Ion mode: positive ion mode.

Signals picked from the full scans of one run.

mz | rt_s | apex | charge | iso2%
528.500 | 1034 | 2.7e1 | - | -
500.483 | 1034 | 2.4e1 | - | -
495.434 | 1034 | 1.9e1 | - | -
503.387 | 1034 | 1.7e1 | - | -
784.682 | 1034 | 1.6e1 | - | -
621.568 | 1035 | 6.8e1 | - | -
603.512 | 1035 | 6.0e1 | - | -
702.624 | 1035 | 5.3e1 | - | -
734.680 | 1035 | 4.2e1 | - | -
667.615 | 1035 | 3.9e1 | - | -
712.607 | 1035 | 3.2e1 | - | -
731.676 | 1035 | 2.3e1 | - | -
773.733 | 1035 | 2.1e1 | - | -
186.146 | 1035 | 1.9e1 | - | -
259.142 | 1035 | 1.5e1 | - | -
811.622 | 1035 | 1.3e1 | - | -
553.503 | 1035 | 5.1e1 | - | -
526.487 | 1035 | 4.7e1 | - | -
822.473 | 1035 | 4.5e1 | - | -
520.447 | 1035 | 4.5e1 | 1 | -
625.600 | 1035 | 4.4e1 | - | -
671.570 | 1035 | 3.7e1 | - | -
229.133 | 1035 | 3.3e1 | - | -
934.422 | 1035 | 2.4e1 | - | -
103.964 | 1035 | 2.1e1 | - | -
517.407 | 1035 | 1.7e1 | - | -
666.621 | 1036 | 6.8e1 | - | -
672.577 | 1036 | 6.4e1 | 1 | -
598.484 | 1036 | 3.2e1 | - | -
740.619 | 1036 | 2.6e1 | - | -
770.690 | 1036 | 2.3e1 | - | -
623.415 | 1036 | 5.4e1 | - | -
443.299 | 1036 | 4.1e1 | - | -
535.462 | 1036 | 3.6e1 | - | -
566.857 | 1036 | 3.2e1 | - | -
505.409 | 1036 | 1.8e1 | - | -
674.593 | 1037 | 7.2e1 | - | -
615.498 | 1037 | 5.0e1 | - | -
681.647 | 1037 | 3.5e1 | - | -
726.625 | 1037 | 3.0e1 | - | -
634.813 | 1037 | 1.9e1 | - | -
197.967 | 1037 | 1.8e1 | - | -
609.556 | 1037 | 8.1e1 | - | -
522.466 | 1037 | 6.2e1 | - | -
603.521 | 1037 | 5.2e1 | - | -
722.652 | 1037 | 5.1e1 | - | -
129.990 | 1037 | 4.8e1 | - | -
558.471 | 1037 | 3.2e1 | - | -
528.512 | 1037 | 2.7e1 | - | -
714.631 | 1038 | 5.3e1 | - | -
665.618 | 1038 | 4.9e1 | - | -
659.563 | 1038 | 4.8e1 | - | -
534.456 | 1038 | 4.1e1 | - | -
641.542 | 1038 | 3.4e1 | - | -
355.265 | 1038 | 2.2e1 | - | -
484.465 | 1038 | 2.0e1 | - | -
158.965 | 1038 | 6.7e1 | - | -
670.573 | 1038 | 5.4e1 | - | -
657.552 | 1038 | 4.8e1 | - | -
686.456 | 1038 | 4.2e1 | - | -
494.435 | 1038 | 2.6e1 | - | -
498.855 | 1038 | 2.5e1 | - | -
611.451 | 1038 | 2.1e1 | - | -
588.500 | 1039 | 6.7e1 | - | -
524.483 | 1039 | 6.1e1 | - | -
430.884 | 1039 | 5.8e1 | - | -
586.490 | 1039 | 4.3e1 | - | -
561.471 | 1039 | 4.2e1 | - | -
512.470 | 1039 | 3.9e1 | - | -
697.594 | 1039 | 3.6e1 | - | -
567.514 | 1039 | 5.8e1 | - | -
642.546 | 1039 | 5.5e1 | - | -
273.159 | 1039 | 4.8e1 | - | -
556.531 | 1039 | 3.8e1 | - | -
802.725 | 1039 | 2.1e1 | - | -
508.893 | 1039 | 1.6e1 | - | -
644.541 | 1040 | 7.8e1 | - | -
649.580 | 1040 | 6.2e1 | - | -
144.984 | 1040 | 6.2e1 | - | -
672.589 | 1040 | 5.5e1 | - | -
631.545 | 1040 | 5.5e1 | - | -
720.639 | 1040 | 5.4e1 | - | -
707.632 | 1040 | 3.6e1 | - | -
399.302 | 1040 | 2.8e1 | - | -
480.411 | 1040 | 2.3e1 | - | -
686.598 | 1040 | 5.3e1 | - | -
651.603 | 1040 | 5.1e1 | - | -
362.914 | 1040 | 4.7e1 | - | -
730.634 | 1040 | 4.1e1 | - | -
701.624 | 1040 | 2.9e1 | - | -
339.333 | 1040 | 2.4e1 | - | -
556.417 | 1040 | 1.5e1 | - | -
602.524 | 1041 | 6.7e1 | - | -
705.645 | 1041 | 5.0e1 | - | -
401.915 | 1041 | 2.9e1 | - | -
559.438 | 1041 | 2.8e1 | - | -
575.361 | 1041 | 2.1e1 | - | -
478.408 | 1041 | 2.1e1 | - | -
470.443 | 1041 | 1.9e1 | - | -
605.534 | 1041 | 6.4e1 | - | -
581.534 | 1041 | 6.3e1 | - | -
567.521 | 1041 | 6.1e1 | - | -
690.631 | 1041 | 6.0e1 | - | -
680.616 | 1041 | 5.8e1 | - | -
563.484 | 1041 | 4.6e1 | - | -
718.656 | 1041 | 4.6e1 | - | -
611.581 | 1041 | 4.4e1 | - | -
601.502 | 1041 | 4.2e1 | - | -
498.868 | 1041 | 3.4e1 | - | -
495.429 | 1041 | 1.9e1 | - | -
589.494 | 1042 | 6.0e1 | - | -
526.497 | 1042 | 5.0e1 | - | -
575.492 | 1042 | 4.5e1 | - | -
558.450 | 1042 | 3.5e1 | - | -
469.900 | 1042 | 3.2e1 | - | -
521.454 | 1042 | 2.6e1 | - | -
498.458 | 1042 | 2.5e1 | - | -
602.515 | 1042 | 7.7e1 | - | -
666.606 | 1042 | 6.8e1 | - | -
645.547 | 1042 | 6.2e1 | - | -
565.503 | 1042 | 5.6e1 | - | -
455.284 | 1042 | 4.3e1 | - | -
679.639 | 1042 | 3.9e1 | - | -
694.571 | 1042 | 3.4e1 | - | -
506.434 | 1042 | 2.4e1 | - | -
492.419 | 1042 | 1.9e1 | - | -
576.508 | 1043 | 8.2e1 | - | -
665.606 | 1043 | 5.3e1 | - | -
682.579 | 1043 | 5.3e1 | - | -
617.541 | 1043 | 4.7e1 | - | -
570.547 | 1043 | 3.6e1 | - | -
692.640 | 1043 | 5.9e1 | - | -
524.477 | 1043 | 5.3e1 | 1 | -
352.339 | 1043 | 5.0e1 | - | -
715.612 | 1043 | 2.6e1 | - | -
678.624 | 1044 | 7.4e1 | - | -
689.597 | 1044 | 4.5e1 | - | -
433.310 | 1044 | 2.9e1 | - | -
699.599 | 1044 | 2.9e1 | - | -
509.452 | 1044 | 2.1e1 | - | -
725.630 | 1044 | 2.1e1 | - | -
577.502 | 1044 | 5.4e1 | - | -
663.589 | 1044 | 5.4e1 | - | -
273.161 | 1044 | 4.8e1 | - | -
534.453 | 1044 | 4.7e1 | - | -
603.502 | 1044 | 4.7e1 | - | -
698.605 | 1044 | 3.8e1 | - | -
508.450 | 1044 | 3.8e1 | - | -
532.436 | 1044 | 3.5e1 | - | -
586.498 | 1044 | 3.3e1 | - | -
711.600 | 1044 | 2.7e1 | - | -
701.472 | 1044 | 2.5e1 | - | -
647.567 | 1045 | 6.5e1 | - | -
528.515 | 1045 | 3.4e1 | - | -
740.630 | 1045 | 2.6e1 | - | -
717.628 | 1045 | 2.3e1 | - | -
144.981 | 1045 | 5.2e1 | - | -
700.609 | 1045 | 5.0e1 | - | -
600.500 | 1045 | 4.5e1 | - | -
215.119 | 1045 | 2.5e1 | - | -
827.322 | 1045 | 2.2e1 | - | -
480.428 | 1045 | 1.8e1 | - | -
707.333 | 1046 | 7.2e1 | - | -
1639.870 | 1046 | 5.1e1 | - | -
683.576 | 1046 | 3.1e1 | - | -
1069.368 | 1046 | 2.6e1 | - | -
788.386 | 1046 | 7.2e1 | - | -
839.386 | 1046 | 7.0e1 | - | -
863.543 | 1046 | 5.1e1 | - | -
933.412 | 1046 | 5.0e1 | 1 | -
1222.620 | 1046 | 3.9e1 | - | -
830.494 | 1046 | 3.0e1 | - | -
742.651 | 1046 | 2.9e1 | - | -
886.536 | 1046 | 2.3e1 | - | -
747.354 | 1047 | 7.8e1 | - | -
1001.400 | 1047 | 7.1e1 | - | -
759.329 | 1047 | 5.3e1 | - | -
534.466 | 1047 | 5.2e1 | - | -
626.605 | 1047 | 3.8e1 | - | -
573.476 | 1047 | 3.1e1 | - | -
554.517 | 1047 | 8.1e1 | - | -
590.522 | 1047 | 7.7e1 | - | -
595.557 | 1047 | 5.4e1 | - | -
522.462 | 1047 | 5.1e1 | - | -
556.517 | 1047 | 3.6e1 | - | -
677.617 | 1047 | 3.5e1 | - | -
733.664 | 1047 | 2.9e1 | - | -
709.658 | 1047 | 2.7e1 | - | -
541.509 | 1047 | 2.5e1 | - | -
484.464 | 1047 | 2.4e1 | - | -
507.433 | 1047 | 1.9e1 | - | -
637.578 | 1048 | 6.0e1 | - | -
684.584 | 1048 | 4.9e1 | 1 | -
716.637 | 1048 | 4.4e1 | - | -
961.515 | 1048 | 5.1e1 | - | -
959.496 | 1048 | 4.5e1 | - | -
512.483 | 1048 | 3.7e1 | - | -
611.589 | 1048 | 3.2e1 | - | -
533.442 | 1048 | 2.7e1 | - | -
519.435 | 1048 | 1.8e1 | - | -
